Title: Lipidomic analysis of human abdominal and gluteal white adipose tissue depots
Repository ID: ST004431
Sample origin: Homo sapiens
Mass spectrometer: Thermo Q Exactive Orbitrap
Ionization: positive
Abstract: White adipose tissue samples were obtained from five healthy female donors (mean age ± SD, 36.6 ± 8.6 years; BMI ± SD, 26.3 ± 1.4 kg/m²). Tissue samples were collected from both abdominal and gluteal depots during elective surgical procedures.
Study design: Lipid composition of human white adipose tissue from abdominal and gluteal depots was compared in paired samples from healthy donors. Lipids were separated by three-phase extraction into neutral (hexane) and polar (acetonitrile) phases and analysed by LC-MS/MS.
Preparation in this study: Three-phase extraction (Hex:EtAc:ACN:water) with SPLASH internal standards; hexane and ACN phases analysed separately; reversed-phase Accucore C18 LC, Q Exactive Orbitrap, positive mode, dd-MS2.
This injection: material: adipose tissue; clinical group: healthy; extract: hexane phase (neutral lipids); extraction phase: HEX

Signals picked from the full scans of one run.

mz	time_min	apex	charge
793.7129	25.54	1.4e5	-
523.4731	25.54	1.1e5	-
927.8361	25.58	1.2e6	1
272.2590	25.58	6.6e5	-
613.5610	25.58	4.3e5	-
371.1633	25.58	3.2e5	-
923.7447	25.58	1.7e5	-
439.1514	25.58	1.5e5	-
571.4619	25.58	1.3e5	-
469.3940	25.58	1.3e5	-
1035.8601	25.63	4.2e5	1
906.8878	25.63	2.3e5	-
963.8342	25.63	2.1e5	-
422.3273	25.63	2.0e5	-
951.8735	25.67	1.0e6	1
283.2637	25.67	3.0e5	-
916.7961	25.67	1.1e5	-
452.2350	25.67	1.0e5	-
365.1063	25.71	1.4e5	-
417.3465	25.71	1.3e5	-
504.3911	25.71	9.8e4	-
918.8876	25.76	7.3e5	1
923.8424	25.76	3.9e5	-
1068.9905	25.76	1.3e5	-
364.3428	25.76	1.3e5	-
644.4953	25.76	1.2e5	-
651.3366	25.76	1.1e5	-
1042.9757	25.80	1.2e6	1
1047.9314	25.80	3.6e5	1
1023.8731	25.80	2.4e5	-
383.2048	25.85	1.2e6	-
948.9311	25.85	4.3e5	-
1187.0927	25.98	1.5e5	-
298.3475	25.98	1.4e5	-
750.7950	25.98	1.1e5	-
997.8586	26.03	2.6e5	1
826.7001	26.03	1.4e5	-
442.3709	26.03	1.2e5	-
937.8227	26.03	1.1e5	-
828.8118	26.03	1.1e5	-
627.5410	26.03	1.0e5	-
925.8576	26.08	1.1e6	1
957.8274	26.08	5.7e5	1
895.7160	26.08	1.8e5	1
358.2016	26.08	1.3e5	-
450.3589	26.08	9.6e4	-
899.7431	26.08	9.0e4	-
637.5624	26.08	8.8e4	-
436.3431	26.12	5.1e5	-
709.8264	26.12	1.2e5	-
739.6295	26.12	1.1e5	-
439.8729	26.12	1.0e5	-
479.2631	26.12	9.8e4	-
838.8399	26.12	8.8e4	-
1037.8900	26.17	6.0e5	1
948.8934	26.17	1.6e5	-
1161.0773	26.17	1.0e5	-
719.8562	26.17	1.0e5	-
955.8685	26.30	3.0e5	1
640.5871	26.30	1.4e5	-
950.9129	26.35	7.2e5	1
905.7608	26.35	6.9e5	-
894.8878	26.35	3.9e5	1
899.8421	26.35	2.7e5	1
878.7382	26.35	2.3e5	-
684.8047	26.35	9.1e4	-
324.2178	26.35	8.7e4	-
903.7475	26.40	2.3e5	-
437.3468	26.40	1.4e5	-
301.9009	26.40	1.1e5	-
652.5533	26.40	8.2e4	-
1011.8740	26.44	6.8e5	1
867.7435	26.44	9.6e4	-
651.3371	26.44	9.4e4	-
736.6107	26.44	8.8e4	-
792.6732	26.44	8.7e4	-
659.2892	26.49	1.0e5	-
537.3966	26.49	8.4e4	-
1030.9759	26.53	5.7e5	1
1035.9316	26.53	2.3e5	1
424.2036	26.53	9.5e4	-
637.5620	26.53	8.3e4	-
974.9505	26.58	5.4e5	1
979.9050	26.58	3.7e5	1
946.9193	26.58	1.9e5	-
587.5479	26.58	9.3e4	-
626.2371	26.67	1.7e5	-
686.4407	26.67	9.0e4	-
569.4350	26.72	9.6e4	-
655.5722	26.72	8.8e4	-
454.2941	26.72	8.4e4	-
557.4461	26.72	7.9e4	-
1004.9603	26.76	1.4e6	1
969.8845	26.76	8.6e5	1
1009.9158	26.76	5.7e5	1
855.8314	26.76	5.4e5	1
670.5634	26.76	1.2e5	-
773.2762	26.76	9.4e4	-
452.2348	26.76	8.9e4	-
948.9342	26.81	7.5e5	1
953.8886	26.81	4.3e5	1
1151.1068	26.81	2.9e5	1
868.8512	26.81	1.5e5	1
1173.0886	26.81	1.3e5	-
894.8646	26.81	9.8e4	-
663.4551	26.85	7.4e5	-
1049.9476	26.85	6.4e5	1
1071.0075	26.85	3.5e5	1
537.5371	26.85	1.4e5	-
548.5053	26.90	8.1e5	-
699.2574	26.90	2.8e5	-
1125.0926	26.90	2.2e5	-
808.7420	26.90	1.2e5	-
871.7613	26.90	1.0e5	-
892.8354	26.90	1.0e5	-
261.2219	26.90	9.0e4	-
325.2012	26.90	8.4e4	-
600.4690	26.95	2.0e5	-
312.3267	26.95	1.6e5	-
291.8721	26.95	1.1e5	-
861.7757	26.95	9.5e4	-
363.3114	26.95	8.1e4	-
331.0027	26.99	5.2e5	-
854.7309	26.99	4.7e5	-
647.4604	26.99	2.2e5	1
565.5684	26.99	2.1e5	-
637.3065	26.99	2.1e5	-
340.9296	26.99	9.3e4	-
769.7120	26.99	9.2e4	-
767.6971	26.99	8.4e4	-
1023.9314	27.03	1.2e6	1
978.9445	27.03	3.4e5	1
828.7152	27.03	2.2e5	-
922.9181	27.03	2.1e5	1
388.3431	27.03	1.7e5	-
983.9002	27.03	1.2e5	-
838.7859	27.03	1.0e5	-
702.5381	27.03	1.0e5	-
933.7948	27.03	9.6e4	-
518.3706	27.03	8.9e4	-
593.5996	27.03	8.7e4	-
325.2930	27.08	2.4e5	-
625.2385	27.08	2.3e5	-
611.1863	27.08	2.2e5	-
612.1841	27.08	1.4e5	-
270.2798	27.08	1.4e5	-
336.3114	27.08	1.3e5	-
363.1724	27.08	9.9e4	-
687.2032	27.08	9.6e4	-
504.3912	27.08	9.5e4	-
655.5721	27.08	9.4e4	-
450.3590	27.08	9.4e4	-
736.6110	27.08	8.5e4	-
337.2355	27.08	8.5e4	-
726.6251	27.08	8.2e4	-
684.2044	27.13	3.6e5	-
1059.0078	27.13	3.1e5	1
536.1669	27.13	1.8e5	-
337.2166	27.13	1.0e5	-
334.8376	27.13	8.4e4	-
279.1597	27.21	1.8e6	1
376.2702	27.21	1.7e5	-
799.6808	27.21	1.4e5	-
531.4097	27.21	9.9e4	-
642.5330	27.21	9.9e4	-
454.2941	27.21	8.9e4	-
541.4518	27.21	8.4e4	-
263.1649	27.21	8.1e4	-
327.0088	27.26	1.6e6	-
329.0057	27.26	1.6e6	-
446.2759	27.26	1.5e6	-
313.1440	27.26	1.5e6	1
371.3164	27.26	1.2e6	-
853.7275	27.26	8.5e5	-
419.3165	27.26	8.0e5	1
827.7114	27.26	4.2e5	-
698.2565	27.26	3.6e5	-
447.3478	27.26	3.3e5	1
549.5089	27.26	3.1e5	-
829.7265	27.26	2.1e5	-
433.3323	27.26	1.9e5	-
839.8370	27.26	1.6e5	-
459.3033	27.26	1.1e5	-
312.2258	27.26	9.5e4	-
652.5532	27.26	8.7e4	-
846.4867	27.26	8.2e4	-
879.7435	27.30	1.4e6	-
251.1859	27.30	9.4e5	-
369.1258	27.30	8.9e5	1
855.7423	27.30	8.8e5	1
251.0473	27.30	7.7e5	-
992.9603	27.30	7.0e5	1
424.3642	27.30	4.0e5	-
646.3812	27.30	3.9e5	-
610.1857	27.30	3.5e5	-
1032.9918	27.30	3.4e5	1
851.7135	27.30	3.1e5	1
997.9160	27.30	2.4e5	1
665.4621	27.30	1.1e5	-
263.0821	27.30	1.1e5	-
